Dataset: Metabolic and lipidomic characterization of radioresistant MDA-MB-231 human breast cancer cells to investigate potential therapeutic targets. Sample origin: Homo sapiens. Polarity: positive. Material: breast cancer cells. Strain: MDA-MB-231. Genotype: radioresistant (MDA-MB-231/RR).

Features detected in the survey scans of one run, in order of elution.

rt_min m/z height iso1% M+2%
1.39 894.8 1.9e4 - -
1.39 813.9 1.9e4 - -
1.39 1032.6 1.8e4 - -
1.39 675.7 1.7e4 - -
1.39 820.0 3.2e4 - -
1.39 790.5 2.6e4 - -
1.39 730.5 2.5e4 - -
1.39 735.5 2.1e4 - -
1.39 794.7 1.8e4 - -
1.39 585.1 2.8e4 - -
1.39 782.2 2.0e4 - -
1.39 1009.6 3.2e4 - -
1.39 608.1 2.6e4 - -
1.39 809.7 2.2e4 - -
1.39 607.5 1.9e4 - -
1.39 835.2 2.4e4 - -
1.39 895.5 2.4e4 - -
1.39 783.5 2.3e4 - -
1.39 821.6 2.0e4 - -
1.39 563.6 1.7e4 - -
1.39 775.3 1.7e4 - -
1.40 812.7 2.1e4 - -
1.40 794.5 1.9e4 - -
1.40 703.5 2.3e4 - -
1.40 811.1 2.3e4 67 -
1.40 564.2 2.0e4 - -
1.40 784.0 1.7e4 - -
1.40 774.6 3.1e4 - -
1.40 816.7 2.7e4 - -
1.40 607.0 1.8e4 - -
1.40 824.6 2.1e4 - -
1.40 811.5 2.1e4 - -
1.40 777.2 2.0e4 68 -
1.40 531.7 2.0e4 - -
1.40 808.5 3.1e4 - -
1.40 734.5 2.9e4 42 -
1.40 564.2 2.4e4 - -
1.40 504.6 2.1e4 - -
1.40 795.7 1.9e4 - -
1.40 1086.2 1.8e4 - -
1.40 791.9 1.7e4 - -
1.40 640.1 1.7e4 - -
1.40 671.1 1.6e4 - -
1.41 508.6 3.0e4 - -
1.41 480.7 2.2e4 - -
1.41 591.1 2.0e4 - -
1.41 1042.4 2.0e4 - -
1.41 680.2 1.7e4 - -
1.41 609.9 3.2e4 - -
1.41 762.9 2.1e4 - -
1.41 522.6 2.0e4 - -
1.41 825.0 2.0e4 - -
1.41 641.3 2.0e4 - -
1.41 1168.4 1.8e4 - -
1.41 575.8 1.8e4 - -
1.41 810.6 3.0e4 - -
1.41 820.3 3.0e4 - -
1.41 721.4 2.5e4 - -
1.41 1168.1 2.3e4 - -
1.41 721.3 2.2e4 - -
1.41 1038.3 2.0e4 78 -
1.41 752.4 1.9e4 - -
1.41 809.5 1.8e4 - -
1.41 745.4 1.7e4 - -
1.41 611.2 3.1e4 - -
1.41 759.3 3.1e4 - -
1.41 1008.7 2.1e4 - -
1.41 834.9 2.0e4 - -
1.41 584.7 1.9e4 - -
1.41 772.8 1.9e4 76 -
1.41 640.4 1.9e4 - -
1.41 719.5 1.7e4 - -
1.41 577.1 2.8e4 - -
1.41 608.5 2.7e4 - -
1.41 766.3 2.3e4 66 -
1.41 1037.8 2.1e4 - -
1.41 565.0 1.8e4 - -
1.41 687.1 1.8e4 - -
1.42 579.0 3.1e4 - -
1.42 563.4 2.4e4 - -
1.42 756.6 2.1e4 - -
1.42 822.1 1.9e4 - -
1.42 684.4 1.7e4 - -
1.42 812.7 1.6e4 - -
1.42 841.1 1.6e4 - -
1.42 775.2 2.7e4 - -
1.42 823.6 2.2e4 - -
1.42 808.3 2.1e4 - -
1.42 1054.2 2.0e4 74 -
1.42 795.6 2.0e4 - -
1.42 616.9 1.7e4 - -
1.42 1027.5 1.6e4 - -
1.42 758.0 2.3e4 - -
1.42 806.7 2.1e4 - -
1.42 850.8 2.1e4 - -
1.42 797.5 2.1e4 - -
1.42 944.0 2.0e4 - -
1.42 805.7 1.9e4 - -
1.42 811.5 1.8e4 - -
1.42 773.0 1.8e4 - -
